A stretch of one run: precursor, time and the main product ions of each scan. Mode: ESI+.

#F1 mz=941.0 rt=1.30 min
936.7:689, 844.7:758, 818.6:620, 726.3:775,
713.5:827, 691.3:999, 432.5:740, 413.9:672,
411.9:792, 359.9:775

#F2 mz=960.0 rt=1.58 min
960.0:999, 941.0:57, 897.4:55, 736.4:56,
487.1:50, 453.5:66, 404.2:49, 386.5:74,
376.3:63, 301.2:53

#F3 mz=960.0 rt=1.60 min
960.1:87, 960.0:999, 958.0:75, 941.5:73,
941.0:98, 922.0:73, 827.0:75, 611.8:93,
438.9:80, 399.3:69

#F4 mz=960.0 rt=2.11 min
960.0:999, 941.5:72, 886.9:85, 748.8:72,
712.3:116, 663.7:76, 658.0:85, 464.5:111,
346.4:76, 326.9:76

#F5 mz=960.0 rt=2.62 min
960.0:999, 857.6:77, 836.3:77, 832.7:72,
569.7:72, 491.0:72, 433.0:80, 408.3:80,
337.4:96, 223.1:75

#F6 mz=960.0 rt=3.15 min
960.0:999, 941.0:65, 917.3:60, 903.1:74,
897.4:60, 868.8:70, 824.4:65, 611.2:68,
375.9:77, 253.1:82

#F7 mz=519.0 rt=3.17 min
519.3:64, 519.0:98, 510.0:138, 508.5:80,
508.0:108, 507.5:481, 499.0:299, 498.5:999,
489.5:231, 480.5:145

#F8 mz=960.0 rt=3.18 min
960.0:999, 900.2:58, 849.7:56, 813.4:61,
750.3:74, 725.6:56, 633.8:87, 368.5:61,
227.0:74, 135.0:63

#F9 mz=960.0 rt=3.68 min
960.2:40, 960.0:999, 959.7:44, 903.8:42,
826.4:52, 789.0:45, 620.3:49, 567.1:39,
340.9:43, 322.0:49

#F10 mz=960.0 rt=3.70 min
960.0:999, 958.0:76, 907.3:60, 899.4:55,
773.6:52, 398.2:56, 357.9:54, 301.2:55,
206.9:60, 58.2:110

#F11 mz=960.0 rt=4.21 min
960.0:999, 941.5:100, 916.0:75, 909.7:78,
880.2:82, 832.9:78, 693.4:109, 332.9:73,
288.9:84, 226.9:82

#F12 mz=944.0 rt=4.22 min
944.0:999, 844.4:64, 809.2:73, 802.7:67,
802.3:67, 793.7:78, 721.9:70, 628.2:71,
520.8:58, 301.2:61

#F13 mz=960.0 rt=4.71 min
960.1:69, 960.0:999, 916.3:77, 898.5:66,
883.7:80, 826.7:87, 652.8:63, 450.1:69,
405.8:75, 227.0:92

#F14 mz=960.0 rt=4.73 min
960.0:999, 891.4:44, 859.7:42, 850.7:47,
835.2:46, 829.7:42, 829.2:46, 794.8:41,
750.7:44, 226.9:45

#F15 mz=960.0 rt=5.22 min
960.0:999, 957.6:48, 862.2:53, 859.8:52,
777.1:53, 651.1:70, 566.7:51, 433.9:46,
280.8:47, 159.0:70

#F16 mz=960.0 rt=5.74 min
960.0:999, 889.8:60, 845.3:59, 753.9:58,
697.8:77, 548.8:53, 329.2:62, 259.9:55,
232.1:52, 149.0:58

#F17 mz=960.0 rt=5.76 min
960.0:999, 885.0:66, 763.4:70, 678.2:81,
676.1:74, 595.9:68, 588.8:66, 465.8:66,
160.0:68, 69.0:103

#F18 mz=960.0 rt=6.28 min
960.0:999, 956.1:47, 896.6:51, 875.6:50,
785.9:74, 606.1:55, 418.9:51, 356.2:47,
288.9:51, 273.1:56

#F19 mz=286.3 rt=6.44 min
286.3:999, 286.2:159, 271.0:82, 253.2:86,
236.6:94, 220.9:129, 202.6:116, 142.2:84,
126.0:96, 102.3:98

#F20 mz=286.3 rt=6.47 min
286.3:999, 284.3:81, 284.3:83, 280.6:92,
189.5:86, 158.9:90, 140.1:83, 129.1:92,
114.3:103, 46.3:94

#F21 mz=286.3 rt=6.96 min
286.3:999, 284.3:91, 242.0:87, 207.1:61,
192.1:78, 158.1:68, 137.2:67, 133.0:65,
122.1:64, 72.3:93

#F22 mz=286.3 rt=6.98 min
286.3:999, 286.1:61, 284.3:55, 276.1:56,
268.1:57, 220.9:108, 202.8:61, 159.0:53,
146.1:67, 97.1:54

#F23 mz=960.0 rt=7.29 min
960.0:999, 905.9:105, 894.7:103, 858.3:103,
816.3:103, 763.4:103, 619.3:105, 616.8:97,
418.9:99, 305.2:94

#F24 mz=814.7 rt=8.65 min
814.6:493, 812.6:89, 812.5:89, 811.6:103,
632.6:85, 227.0:138, 195.0:99, 185.1:122,
184.1:999, 174.3:91

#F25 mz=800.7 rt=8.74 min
800.6:779, 798.6:87, 797.6:208, 796.6:140,
646.6:103, 645.6:250, 227.0:177, 195.0:84,
185.1:106, 184.1:999

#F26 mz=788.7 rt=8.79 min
788.8:114, 788.6:298, 786.5:118, 785.5:145,
632.6:360, 631.6:235, 617.6:170, 534.8:106,
185.1:149, 184.1:999

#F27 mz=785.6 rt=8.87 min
656.3:94, 632.6:113, 631.6:276, 617.5:103,
584.8:105, 474.8:95, 227.0:103, 195.0:116,
184.1:999, 149.1:86

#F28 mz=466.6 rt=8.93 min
466.5:999, 466.3:147, 460.2:73, 403.2:67,
399.1:75, 345.0:70, 327.2:67, 260.9:71,
242.3:68, 161.1:82

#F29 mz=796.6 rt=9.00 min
796.6:239, 794.5:149, 793.6:125, 646.6:129,
620.6:106, 619.6:157, 320.9:137, 267.3:104,
185.1:145, 184.1:999

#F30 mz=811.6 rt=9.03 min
811.6:82, 811.5:223, 808.6:151, 628.5:84,
455.2:72, 196.0:72, 195.0:116, 186.1:83,
184.1:999, 147.0:95

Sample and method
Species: Cyanobacteria
Instrument: maXis
Preparation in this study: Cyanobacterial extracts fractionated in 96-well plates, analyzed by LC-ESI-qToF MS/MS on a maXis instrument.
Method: LC-ESI-qToF MS/MS, maXis
Title: Cyanobacteria
Accession: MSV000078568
